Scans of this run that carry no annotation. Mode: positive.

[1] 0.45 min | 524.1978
(365.103,3%)
(276.998,3%)
(245.053,3%)
(185.086,2%)
(184.073,23%)
(183.085,9%)
(182.109,3%)
(182.082,80%)
(180.053,4%)
(166.057,12%)
(165.055,100%)
(154.074,3%)
(149.057,2%)
(148.045,2%)
(147.043,14%)
(145.051,3%)
(137.079,12%)
(136.076,71%)
(123.045,25%)
(119.049,8%)
(98.986,2%)
(97.030,2%)
(95.050,2%)
(91.060,3%)
(78.948,2%)
(74.020,2%)
(58.005,2%)

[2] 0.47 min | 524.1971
(524.194,14%)
(362.018,17%)
(345.172,13%)
(328.144,14%)
(319.019,13%)
(308.083,16%)
(295.011,12%)
(279.048,15%)
(277.003,22%)
(263.064,12%)
(255.066,15%)
(223.979,12%)
(205.999,15%)
(204.982,14%)
(191.045,17%)
(184.141,16%)
(184.074,56%)
(183.080,16%)
(182.080,49%)
(180.051,21%)
(165.055,58%)
(163.061,30%)
(162.990,13%)
(153.977,13%)
(147.046,14%)
(145.052,15%)
(137.079,13%)
(136.075,100%)
(128.046,12%)
(127.040,15%)
(124.047,16%)
(123.049,12%)
(119.906,12%)
(119.051,23%)
(86.094,34%)
(74.027,14%)

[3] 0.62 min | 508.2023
(407.325,2%)
(365.100,3%)
(325.117,2%)
(321.053,2%)
(316.075,2%)
(305.917,2%)
(298.010,2%)
(293.923,2%)
(279.048,3%)
(270.012,3%)
(261.029,2%)
(259.994,2%)
(236.095,2%)
(219.020,2%)
(213.046,2%)
(196.965,2%)
(168.088,2%)
(167.091,11%)
(166.086,73%)
(165.065,3%)
(163.061,5%)
(149.061,14%)
(132.052,2%)
(131.049,6%)
(121.082,4%)
(120.081,100%)
(119.869,2%)
(115.969,2%)
(110.075,2%)
(107.048,5%)
(103.053,4%)
(77.066,3%)
(70.026,2%)
(58.984,2%)

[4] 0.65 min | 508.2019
(442.177,4%)
(420.925,5%)
(397.107,4%)
(365.096,7%)
(355.204,4%)
(344.980,4%)
(294.868,4%)
(289.002,3%)
(279.042,6%)
(276.942,4%)
(240.064,4%)
(233.120,3%)
(210.050,4%)
(176.053,4%)
(174.963,3%)
(167.088,12%)
(166.087,100%)
(163.058,7%)
(150.062,5%)
(149.966,3%)
(149.057,10%)
(146.046,4%)
(145.050,7%)
(131.049,13%)
(121.084,19%)
(120.081,94%)
(114.131,3%)
(111.058,4%)
(107.047,5%)
(104.060,5%)
(98.970,4%)
(97.030,4%)
(91.045,6%)
(84.084,5%)
(79.056,4%)
(61.960,4%)

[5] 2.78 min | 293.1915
(285.182,8%)
(284.193,6%)
(267.877,6%)
(258.090,6%)
(257.229,6%)
(236.954,8%)
(228.125,17%)
(228.102,7%)
(221.925,6%)
(216.992,12%)
(213.115,8%)
(203.108,7%)
(202.107,100%)
(193.135,17%)
(184.169,9%)
(184.098,7%)
(177.049,7%)
(146.051,8%)
(145.099,7%)
(145.050,81%)
(128.103,15%)
(124.120,16%)
(123.116,30%)
(117.052,8%)
(109.060,10%)
(108.092,7%)
(102.091,93%)
(101.023,16%)
(100.047,9%)
(99.045,46%)
(98.976,10%)
(95.084,9%)
(85.068,9%)
(82.075,10%)
(81.071,11%)
(75.945,9%)

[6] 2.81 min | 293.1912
(285.192,4%)
(277.130,5%)
(241.161,4%)
(228.121,8%)
(228.064,4%)
(204.947,4%)
(204.113,4%)
(203.108,9%)
(202.107,100%)
(193.136,4%)
(185.219,4%)
(185.170,4%)
(184.171,4%)
(167.020,4%)
(162.074,4%)
(145.051,83%)
(144.099,4%)
(144.063,5%)
(140.144,4%)
(134.830,4%)
(128.108,11%)
(124.117,4%)
(123.117,32%)
(121.101,4%)
(119.958,4%)
(108.094,4%)
(103.096,8%)
(102.091,74%)
(102.053,4%)
(101.024,17%)
(99.045,9%)
(95.085,14%)
(94.063,4%)
(85.059,4%)
(84.078,7%)
(81.074,6%)

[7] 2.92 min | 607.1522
(552.903,2%)
(531.978,2%)
(397.178,2%)
(395.828,2%)
(386.179,2%)
(385.027,2%)
(372.087,3%)
(329.120,2%)
(329.068,12%)
(326.166,2%)
(303.070,7%)
(302.116,2%)
(302.077,12%)
(301.114,4%)
(301.072,100%)
(300.372,3%)
(300.034,3%)
(226.026,5%)
(183.069,3%)
(158.049,2%)
(145.041,3%)
(137.057,2%)
(107.070,2%)

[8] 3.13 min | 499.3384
(499.334,27%)
(485.040,6%)
(436.910,5%)
(430.922,6%)
(424.312,7%)
(423.146,8%)
(384.213,8%)
(367.016,7%)
(365.110,7%)
(357.005,6%)
(348.942,7%)
(322.908,5%)
(317.172,6%)
(315.686,7%)
(311.926,7%)
(307.208,6%)
(302.188,7%)
(288.874,6%)
(239.091,5%)
(222.989,7%)
(200.152,7%)
(199.151,19%)
(198.995,8%)
(198.149,100%)
(184.164,6%)
(180.141,7%)
(142.087,7%)
(132.102,6%)
(129.112,6%)
(124.120,5%)
(123.114,7%)
(103.092,7%)
(102.092,33%)
(100.075,20%)
(85.055,7%)
(81.071,7%)

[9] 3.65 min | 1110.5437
(1110.543,6%)
(1106.115,7%)
(1056.550,8%)
(1039.721,7%)
(1039.497,8%)
(1039.029,7%)
(1031.724,6%)
(987.757,6%)
(981.463,7%)
(975.475,7%)
(887.445,7%)
(774.360,6%)
(688.326,6%)
(686.402,8%)
(677.331,6%)
(676.310,6%)
(536.325,6%)
(385.242,8%)
(305.079,6%)
(287.218,8%)
(287.178,23%)
(286.221,8%)
(286.175,100%)
(284.167,7%)
(277.018,6%)
(232.086,6%)
(219.110,10%)
(211.142,24%)
(204.086,6%)
(189.127,12%)
(187.143,12%)
(183.151,24%)
(110.073,7%)
(102.072,7%)
(100.035,6%)
(86.100,7%)

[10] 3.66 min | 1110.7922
(1110.807,10%)
(1039.990,11%)
(1011.823,10%)
(981.955,10%)
(981.438,11%)
(892.284,11%)
(880.784,12%)
(836.840,11%)
(810.331,10%)
(803.876,10%)
(676.336,11%)
(584.059,12%)
(555.754,11%)
(513.770,11%)
(500.315,14%)
(420.725,12%)
(385.244,14%)
(369.176,10%)
(348.159,11%)
(287.179,18%)
(286.238,13%)
(286.179,100%)
(272.172,11%)
(252.128,10%)
(221.132,11%)
(219.105,10%)
(212.152,17%)
(211.145,31%)
(191.111,10%)
(189.117,15%)
(185.170,17%)
(184.155,10%)
(183.149,44%)
(158.052,15%)
(153.100,12%)
(84.081,10%)

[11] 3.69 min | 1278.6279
(1278.626,100%)
(1273.286,11%)
(1221.736,9%)
(1181.557,9%)
(1168.610,9%)
(1160.233,14%)
(1150.510,11%)
(1136.615,12%)
(1130.899,9%)
(1117.615,10%)
(1099.929,10%)
(1088.573,9%)
(1078.274,11%)
(1074.530,9%)
(1057.726,9%)
(1043.769,9%)
(1043.470,18%)
(1032.197,9%)
(987.681,8%)
(973.898,9%)
(915.441,10%)
(858.915,13%)
(858.390,15%)
(782.635,9%)
(758.379,8%)
(673.841,10%)
(528.788,10%)
(365.098,10%)
(289.198,8%)
(286.176,19%)
(268.202,9%)
(211.149,8%)
(204.091,17%)
(171.116,9%)
(168.068,11%)
(136.072,9%)

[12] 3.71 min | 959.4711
(858.908,3%)
(858.393,3%)
(844.147,2%)
(820.351,3%)
(778.347,2%)
(762.885,3%)
(740.362,3%)
(729.428,2%)
(715.983,4%)
(700.993,3%)
(673.322,4%)
(594.244,2%)
(556.237,3%)
(485.719,3%)
(403.240,2%)
(385.245,7%)
(355.234,2%)
(288.177,3%)
(287.179,12%)
(286.177,100%)
(285.171,2%)
(268.171,3%)
(226.117,4%)
(214.167,2%)
(212.147,8%)
(211.145,26%)
(189.125,9%)
(187.146,3%)
(184.152,9%)
(183.149,32%)
(175.076,2%)
(171.116,6%)
(171.077,6%)
(143.121,6%)
(127.054,4%)
(86.095,4%)

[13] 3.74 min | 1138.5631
(1075.568,4%)
(1074.522,7%)
(1038.029,5%)
(1036.754,4%)
(1024.731,4%)
(901.546,5%)
(888.487,4%)
(815.403,5%)
(796.975,4%)
(687.277,5%)
(669.806,5%)
(613.396,5%)
(385.235,9%)
(332.206,5%)
(320.163,5%)
(302.163,6%)
(287.177,23%)
(286.175,100%)
(261.156,8%)
(258.141,5%)
(242.128,5%)
(233.162,9%)
(211.142,18%)
(197.128,6%)
(189.124,6%)
(183.148,23%)
(170.117,4%)
(168.068,5%)
(158.867,5%)
(156.944,5%)
(156.024,5%)
(155.159,5%)
(148.979,5%)
(143.084,4%)
(125.109,4%)
(108.946,5%)

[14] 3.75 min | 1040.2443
(1031.806,4%)
(1020.939,5%)
(981.587,6%)
(933.439,5%)
(887.385,5%)
(879.395,5%)
(800.694,4%)
(790.987,4%)
(786.432,4%)
(750.854,5%)
(733.002,5%)
(729.766,4%)
(702.810,4%)
(687.329,5%)
(662.976,5%)
(634.964,5%)
(577.271,5%)
(570.784,5%)
(536.223,4%)
(504.753,5%)
(490.308,5%)
(403.215,6%)
(385.240,6%)
(323.154,5%)
(310.180,5%)
(309.092,4%)
(287.179,12%)
(286.176,100%)
(273.709,4%)
(217.089,4%)
(211.147,16%)
(189.125,7%)
(184.154,4%)
(183.150,13%)
(142.087,5%)
(102.055,4%)

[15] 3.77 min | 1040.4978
(990.000,7%)
(944.007,8%)
(911.920,7%)
(892.022,7%)
(841.960,9%)
(839.475,6%)
(753.869,6%)
(697.199,7%)
(480.415,8%)
(429.220,8%)
(428.734,6%)
(385.242,8%)
(298.151,7%)
(287.182,23%)
(287.148,7%)
(286.175,100%)
(285.870,7%)
(284.155,6%)
(270.153,8%)
(270.068,6%)
(258.113,6%)
(255.062,7%)
(219.038,6%)
(211.144,10%)
(211.092,6%)
(197.130,11%)
(190.134,6%)
(189.129,6%)
(189.001,7%)
(183.149,24%)
(175.034,7%)
(169.135,7%)
(145.054,9%)
(126.054,6%)
(98.029,7%)
(86.094,9%)

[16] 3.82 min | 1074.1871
(1074.184,3%)
(975.102,3%)
(946.301,2%)
(925.467,3%)
(914.575,4%)
(908.423,3%)
(903.081,3%)
(846.383,3%)
(801.336,4%)
(775.012,3%)
(748.775,3%)
(729.337,3%)
(715.860,3%)
(713.772,2%)
(703.364,3%)
(667.278,3%)
(540.512,3%)
(385.247,11%)
(383.267,3%)
(381.110,3%)
(288.184,3%)
(287.180,10%)
(286.753,3%)
(286.175,100%)
(284.161,4%)
(259.116,3%)
(244.095,4%)
(211.144,19%)
(204.085,2%)
(190.129,2%)
(189.122,8%)
(184.153,5%)
(183.151,20%)
(138.057,3%)
(117.072,3%)
(116.084,3%)

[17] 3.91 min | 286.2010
(286.201,5%)
(270.244,6%)
(251.207,8%)
(216.001,7%)
(205.133,6%)
(195.097,8%)
(190.107,6%)
(184.983,8%)
(176.977,6%)
(172.954,4%)
(167.025,5%)
(164.043,8%)
(163.040,100%)
(157.014,4%)
(154.054,7%)
(149.023,11%)
(146.974,6%)
(144.099,11%)
(136.047,7%)
(135.045,21%)
(134.028,4%)
(133.107,6%)
(133.024,9%)
(131.958,6%)
(130.999,15%)
(130.946,6%)
(123.112,4%)
(120.026,6%)
(85.028,19%)
(77.042,8%)

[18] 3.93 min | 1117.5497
(975.465,11%)
(925.452,11%)
(916.909,12%)
(911.938,9%)
(874.758,11%)
(859.376,12%)
(851.921,10%)
(850.883,10%)
(820.477,10%)
(766.326,11%)
(724.823,9%)
(655.265,10%)
(611.310,9%)
(572.776,12%)
(546.170,9%)
(507.987,9%)
(385.241,19%)
(380.125,10%)
(332.102,9%)
(287.180,17%)
(286.177,100%)
(284.200,9%)
(284.164,11%)
(236.984,10%)
(212.145,14%)
(211.147,20%)
(189.120,12%)
(187.076,10%)
(184.187,10%)
(183.193,11%)
(183.150,16%)
(167.835,10%)
(142.054,9%)
(138.057,10%)
(120.074,9%)
(82.947,9%)

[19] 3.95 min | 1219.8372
(1215.582,12%)
(1209.053,9%)
(1207.194,10%)
(1170.852,11%)
(1170.580,9%)
(1170.315,9%)
(1170.111,9%)
(1148.783,11%)
(1134.577,9%)
(1101.821,9%)
(1098.524,9%)
(1089.437,8%)
(1086.808,9%)
(1085.799,8%)
(1054.185,8%)
(1022.104,10%)
(1001.780,9%)
(919.692,10%)
(907.956,12%)
(609.307,8%)
(570.224,9%)
(528.261,10%)
(511.258,8%)
(368.091,8%)
(287.178,15%)
(286.176,100%)
(268.108,8%)
(264.103,9%)
(256.133,10%)
(229.170,9%)
(228.091,9%)
(211.147,24%)
(195.100,10%)
(183.148,13%)
(118.970,9%)
(91.043,10%)

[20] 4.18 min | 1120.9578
(916.986,9%)
(901.151,11%)
(887.064,9%)
(854.428,13%)
(816.452,9%)
(815.470,9%)
(805.442,9%)
(758.416,9%)
(756.933,12%)
(729.400,17%)
(689.127,9%)
(687.094,10%)
(668.412,9%)
(658.367,9%)
(598.322,14%)
(581.284,11%)
(572.318,11%)
(500.047,11%)
(470.268,10%)
(467.264,9%)
(426.232,13%)
(415.254,11%)
(356.061,12%)
(355.044,19%)
(334.063,17%)
(333.064,100%)
(299.181,15%)
(280.209,14%)
(273.140,10%)
(243.117,12%)
(233.135,15%)
(205.117,10%)
(157.076,12%)
(145.067,9%)
(132.081,9%)
(101.070,10%)

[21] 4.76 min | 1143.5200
(1052.602,16%)
(1051.608,21%)
(1051.592,21%)
(1047.594,22%)
(862.462,19%)
(824.473,20%)
(696.424,18%)
(626.364,17%)
(625.376,35%)
(624.364,40%)
(583.316,16%)
(579.367,16%)
(573.832,16%)
(572.826,26%)
(512.299,23%)
(511.288,35%)
(453.234,17%)
(436.253,29%)
(426.236,24%)
(354.175,19%)
(341.201,16%)
(327.164,25%)
(325.187,25%)
(309.159,42%)
(298.175,24%)
(261.125,18%)
(230.116,18%)
(226.154,21%)
(226.119,100%)
(211.144,33%)
(183.149,31%)
(169.131,18%)
(159.096,17%)
(138.067,16%)
(110.073,20%)
(101.071,30%)

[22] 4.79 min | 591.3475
(279.192,19%)
(278.190,100%)
(234.137,4%)
(233.134,16%)
(191.086,3%)
(155.089,3%)
(117.070,5%)
(105.068,3%)
(91.053,2%)
(84.080,3%)

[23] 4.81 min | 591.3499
(585.400,8%)
(538.071,9%)
(463.051,9%)
(458.873,8%)
(457.970,8%)
(448.815,10%)
(435.399,9%)
(424.849,9%)
(421.765,9%)
(419.189,11%)
(410.899,10%)
(378.851,9%)
(369.190,8%)
(336.880,11%)
(330.988,8%)
(279.192,26%)
(278.233,9%)
(278.191,100%)
(278.137,10%)
(251.989,10%)
(241.016,8%)
(235.131,9%)
(235.003,11%)
(233.132,36%)
(232.908,8%)
(231.003,8%)
(226.132,9%)
(207.119,11%)
(191.084,16%)
(179.083,10%)
(148.170,8%)
(140.064,8%)
(129.076,9%)
(127.907,8%)
(118.072,11%)
(117.071,9%)

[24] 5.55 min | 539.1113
(539.109,100%)
(537.095,10%)
(510.985,11%)
(509.104,13%)
(482.138,13%)
(482.092,14%)
(480.099,21%)
(467.102,11%)
(452.089,13%)
(451.202,11%)
(447.818,9%)
(447.044,11%)
(444.882,11%)
(422.083,21%)
(412.896,10%)
(411.077,18%)
(407.867,9%)
(406.060,17%)
(400.895,11%)
(395.959,12%)
(394.107,9%)
(390.174,11%)
(389.060,11%)
(375.026,10%)
(347.907,11%)
(346.055,11%)
(333.027,9%)
(329.168,9%)
(320.893,11%)
(308.865,9%)
(307.013,10%)
(299.075,9%)
(250.936,10%)
(250.807,12%)
(245.076,11%)
(227.017,10%)

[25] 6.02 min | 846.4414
(438.193,3%)
(437.192,42%)
(432.242,3%)
(416.215,21%)
(415.211,58%)
(397.200,2%)
(296.117,2%)
(295.118,3%)
(282.142,9%)
(281.139,24%)
(279.118,2%)
(203.108,3%)
(147.067,11%)
(136.085,6%)
(135.081,36%)
(133.066,7%)
(129.055,8%)
(120.089,13%)
(119.085,100%)
(111.044,3%)
(107.083,3%)
(85.031,3%)

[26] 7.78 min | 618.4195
(587.585,38%)
(558.014,41%)
(540.006,100%)
(523.180,37%)
(495.808,34%)
(457.983,36%)
(456.053,61%)
(455.994,41%)
(430.877,33%)
(415.976,58%)
(406.831,45%)
(351.967,47%)
(350.819,33%)
(343.219,39%)
(335.130,40%)
(329.211,34%)
(304.912,39%)
(291.231,86%)
(279.166,41%)
(267.938,36%)
(264.261,58%)
(247.205,59%)
(240.125,39%)
(232.086,61%)
(222.144,34%)
(209.115,34%)
(182.975,37%)
(174.965,44%)
(164.932,40%)
(160.966,39%)
(148.085,34%)
(134.090,36%)
(125.094,34%)
(121.066,34%)
(117.089,39%)
(48.921,39%)

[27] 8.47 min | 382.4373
(382.440,100%)
(369.113,10%)
(367.675,8%)
(359.239,7%)
(345.859,8%)
(338.366,6%)
(326.041,9%)
(297.286,9%)
(290.210,9%)
(289.171,8%)
(280.263,8%)
(264.138,10%)
(242.284,7%)
(240.291,8%)
(233.059,6%)
(227.185,8%)
(219.877,9%)
(217.191,9%)
(215.259,10%)
(214.255,31%)
(212.124,7%)
(209.152,8%)
(196.864,6%)
(187.106,7%)
(184.889,9%)
(184.068,7%)
(176.177,6%)
(174.986,12%)
(161.972,9%)
(161.014,7%)
(160.931,7%)
(158.970,10%)
(144.995,8%)
(141.174,11%)
(141.066,7%)
(140.069,7%)

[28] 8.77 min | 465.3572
(465.355,100%)
(462.281,9%)
(429.360,9%)
(411.166,9%)
(407.273,14%)
(401.198,11%)
(385.816,13%)
(381.339,14%)
(374.819,10%)
(357.866,9%)
(354.231,11%)
(353.233,22%)
(345.169,9%)
(333.002,8%)
(331.002,13%)
(319.943,11%)
(279.821,9%)
(266.915,10%)
(265.096,11%)
(249.173,12%)
(204.138,12%)
(195.170,11%)
(191.026,11%)
(187.147,16%)
(187.009,11%)
(184.984,9%)
(181.194,9%)
(179.086,16%)
(179.062,9%)
(173.130,16%)
(172.098,11%)
(157.099,9%)
(149.135,12%)
(145.003,14%)
(125.061,10%)
(110.111,19%)

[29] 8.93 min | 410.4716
(410.471,100%)
(407.338,9%)
(364.185,9%)
(351.249,8%)
(335.182,9%)
(323.134,9%)
(283.103,10%)
(281.116,10%)
(269.944,9%)
(264.265,10%)
(259.140,9%)
(257.229,8%)
(243.284,17%)
(242.285,13%)
(237.104,8%)
(235.250,8%)
(230.904,8%)
(230.026,8%)
(214.251,11%)
(214.057,9%)
(209.078,12%)
(197.057,9%)
(191.137,10%)
(189.013,8%)
(186.224,12%)
(174.990,14%)
(172.099,11%)
(169.035,10%)
(168.036,8%)
(149.062,8%)
(147.114,16%)
(137.058,9%)
(133.975,10%)
(126.098,9%)
(112.896,8%)
(83.085,10%)

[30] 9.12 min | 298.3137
(298.315,100%)
(280.298,8%)
(268.123,6%)
(253.226,11%)
(248.902,10%)
(228.892,7%)
(228.243,7%)
(205.870,12%)
(201.196,7%)
(201.092,11%)
(200.103,8%)
(198.129,5%)
(185.164,7%)
(184.892,11%)
(167.862,14%)
(159.154,7%)
(158.155,8%)
(157.107,5%)
(149.056,8%)
(147.087,10%)
(147.048,8%)
(135.101,7%)
(134.093,5%)
(133.110,16%)
(130.125,7%)
(124.108,10%)
(117.111,8%)
(116.111,9%)
(107.088,11%)
(102.086,11%)
(93.070,13%)

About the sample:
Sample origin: Homo sapiens
Instrument: maXis
Sample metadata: method: RPLC positive mode, maXis impact HD; material: breast milk
Title: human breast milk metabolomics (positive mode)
